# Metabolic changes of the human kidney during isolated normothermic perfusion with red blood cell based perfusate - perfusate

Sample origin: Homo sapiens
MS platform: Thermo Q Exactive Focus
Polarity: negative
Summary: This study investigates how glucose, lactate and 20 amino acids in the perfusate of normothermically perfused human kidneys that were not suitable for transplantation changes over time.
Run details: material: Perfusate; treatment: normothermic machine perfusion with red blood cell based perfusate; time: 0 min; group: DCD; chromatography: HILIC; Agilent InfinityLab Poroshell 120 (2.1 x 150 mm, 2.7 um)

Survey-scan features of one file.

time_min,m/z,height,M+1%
8.08,230.017,9.7e4,-
8.09,71.014,2.4e5,-
8.10,349.100,2.7e5,-
8.10,278.093,1.6e5,-
8.10,120.035,1.3e5,11
8.10,280.092,6.0e4,-
8.10,239.030,5.3e4,-
8.10,119.069,3.9e4,-
8.10,347.084,3.8e4,-
8.10,204.056,3.5e4,-
8.10,89.047,3.0e4,-
8.11,265.074,3.2e4,-
8.11,181.123,3.0e4,-
8.11,71.014,2.5e5,-
8.12,165.005,2.5e5,-
8.12,206.072,7.5e4,-
8.12,297.012,3.1e4,-
8.12,335.049,1.8e5,-
8.12,181.136,1.6e5,-
8.12,306.993,1.1e5,-
8.12,166.013,9.1e4,-
8.12,221.049,8.0e4,-
8.12,249.024,4.3e4,-
8.12,286.047,4.2e4,-
8.12,189.003,3.8e4,-
8.13,305.997,3.6e4,-
8.13,345.077,3.3e4,-
8.14,182.032,2.4e5,7
8.14,181.005,1.6e5,-
8.14,169.025,4.8e4,-
8.14,135.027,4.0e4,-
8.14,207.068,2.6e5,-
8.14,123.902,1.5e5,-
8.14,266.946,6.7e4,-
8.14,125.900,6.1e4,-
8.14,539.164,5.8e4,-
8.15,168.018,7.1e4,-
8.15,181.124,3.6e4,-
8.16,257.087,7.8e4,-
8.16,125.900,5.1e4,-
8.16,89.047,3.0e4,-
8.17,75.009,1.3e5,-
8.17,137.035,9.5e4,-
8.17,123.022,4.2e4,-
8.18,71.014,2.4e5,-
8.18,117.049,2.9e4,-
8.18,147.946,3.6e4,-
8.19,331.051,2.9e4,-
8.21,295.064,4.4e4,-
8.21,285.057,4.2e4,-
8.22,323.096,2.1e5,-
8.22,246.071,2.1e5,-
8.22,385.133,5.7e4,-
8.22,217.133,4.1e4,-
8.22,364.154,1.2e5,25
8.23,71.014,2.2e5,-
8.23,135.045,4.5e4,-
8.23,266.049,3.6e4,-
8.23,245.065,3.3e4,-
8.24,203.053,2.6e5,-
8.25,75.009,1.2e5,-
8.25,432.136,7.2e4,-
8.25,346.150,4.7e4,-
8.25,551.200,3.4e4,-
8.26,263.075,2.7e5,-
8.26,401.124,2.9e4,-
8.26,144.111,1.2e5,-
8.27,243.097,1.3e5,-
8.27,71.014,2.0e5,-
8.27,116.035,6.1e4,-
8.28,229.119,1.9e5,-
8.28,299.007,1.4e5,-
8.28,468.158,9.4e4,-
8.28,249.062,7.0e4,-
8.28,450.147,4.4e4,-
8.28,292.115,3.6e4,-
8.29,164.064,5.8e4,-
8.29,125.900,3.8e4,-
8.29,181.007,1.7e5,-
8.29,528.178,3.0e4,-
8.30,228.081,5.8e4,-
8.30,159.887,3.3e4,-
8.31,328.124,2.7e5,14
8.31,399.127,9.3e4,-
8.31,158.910,3.5e4,-
8.31,210.038,2.0e5,8
8.31,415.121,1.4e5,-
8.31,332.096,8.1e4,-
8.31,129.032,6.5e4,-
8.31,312.166,3.5e4,-
8.32,181.137,1.6e5,-
8.32,326.109,3.3e4,-
8.33,181.004,1.0e5,-
8.33,279.060,7.3e4,-
8.33,213.012,5.7e4,-
8.33,185.994,4.8e4,-
8.33,119.069,3.9e4,-
8.33,217.134,3.7e4,-
8.33,150.017,3.4e4,-
8.33,315.142,3.2e4,-
8.34,71.014,1.7e5,-
8.34,287.078,4.3e4,-
8.34,125.900,3.8e4,-
8.37,374.144,4.2e4,-
8.37,181.134,6.9e4,-
8.41,71.014,1.4e5,-
8.41,209.064,5.4e4,-
8.41,138.860,4.7e4,-
8.41,353.144,4.6e4,-
8.41,119.000,4.0e4,-
8.41,207.139,3.8e4,-
8.41,348.104,3.7e4,-
8.41,368.139,1.4e5,-
8.41,365.120,1.3e5,16
8.41,127.076,9.6e4,-
8.41,125.900,5.8e4,-
8.42,561.201,1.3e5,21
8.42,215.129,6.6e4,-
8.43,279.002,3.1e4,-
8.44,141.067,2.7e5,10
8.44,181.137,1.1e5,-
8.44,181.004,7.7e4,-
8.44,267.060,6.7e4,-
8.44,560.205,5.2e4,-
8.44,229.070,3.7e4,-
8.44,186.053,3.5e4,-
8.44,180.957,3.4e4,-
8.45,119.001,3.1e4,-
8.46,472.142,6.8e4,-
8.46,181.134,5.2e4,-
8.46,187.060,5.0e4,-
8.46,165.075,5.0e4,-
8.46,107.016,3.3e4,-
8.47,181.139,4.7e4,-
8.47,369.140,3.2e4,-
8.47,281.997,6.8e4,-
8.49,140.986,7.4e4,-
8.49,370.125,7.3e4,-
8.49,375.058,5.8e4,-
8.50,119.070,3.9e4,-
8.53,125.900,4.2e4,-
8.54,191.031,3.9e4,-
8.54,476.143,3.7e4,-
8.54,213.012,3.5e4,-
8.55,475.110,4.3e4,-
8.55,162.893,3.3e4,-
8.59,140.986,8.4e4,-
8.59,181.138,5.4e4,-
8.60,131.091,9.2e4,-
8.60,125.900,3.4e4,-
8.62,349.074,9.6e4,-
8.62,173.045,4.5e4,-
8.62,181.006,3.8e4,-
8.62,119.000,3.7e4,-
8.62,397.133,3.5e4,-
8.63,71.014,5.1e4,-
8.63,286.048,3.6e4,-
8.64,305.100,7.6e4,-
8.64,348.041,6.2e4,-
8.64,346.993,3.5e4,-
8.66,125.900,4.0e4,-
8.67,187.072,1.6e5,-
8.69,207.038,3.1e4,-
8.70,171.077,4.9e4,-
8.71,284.982,6.9e4,-
8.71,125.900,3.6e4,-
8.72,270.034,5.8e4,-
8.72,248.052,3.7e4,-
8.73,129.019,9.1e4,-
8.73,140.986,8.5e4,-
8.75,213.004,4.2e4,-
8.75,119.001,3.2e4,-
8.77,119.070,3.2e4,-
8.80,125.900,4.4e4,-
8.82,287.081,9.3e4,-
8.82,123.027,4.0e4,-
8.83,125.900,3.0e4,-
8.84,169.834,4.9e4,-
8.84,167.837,4.4e4,-
8.85,140.986,8.8e4,-
8.87,201.113,5.0e4,-
8.87,119.001,3.4e4,-
8.87,138.987,3.1e4,-
8.89,230.017,3.0e4,-
8.90,203.082,2.2e5,-
8.92,140.986,9.1e4,-
8.92,118.999,3.5e4,-
8.92,308.098,9.7e4,18
8.93,362.016,5.2e4,-
8.94,119.069,3.7e4,-
8.94,204.086,3.1e4,-
8.95,415.121,3.5e4,-
8.96,227.960,8.0e4,-
8.96,310.114,2.6e5,-
8.96,191.031,4.7e4,-
8.99,98.967,7.8e4,-
9.00,213.013,3.7e4,-
9.05,359.095,4.4e4,-
9.06,140.986,9.3e4,-
9.08,119.000,3.8e4,-
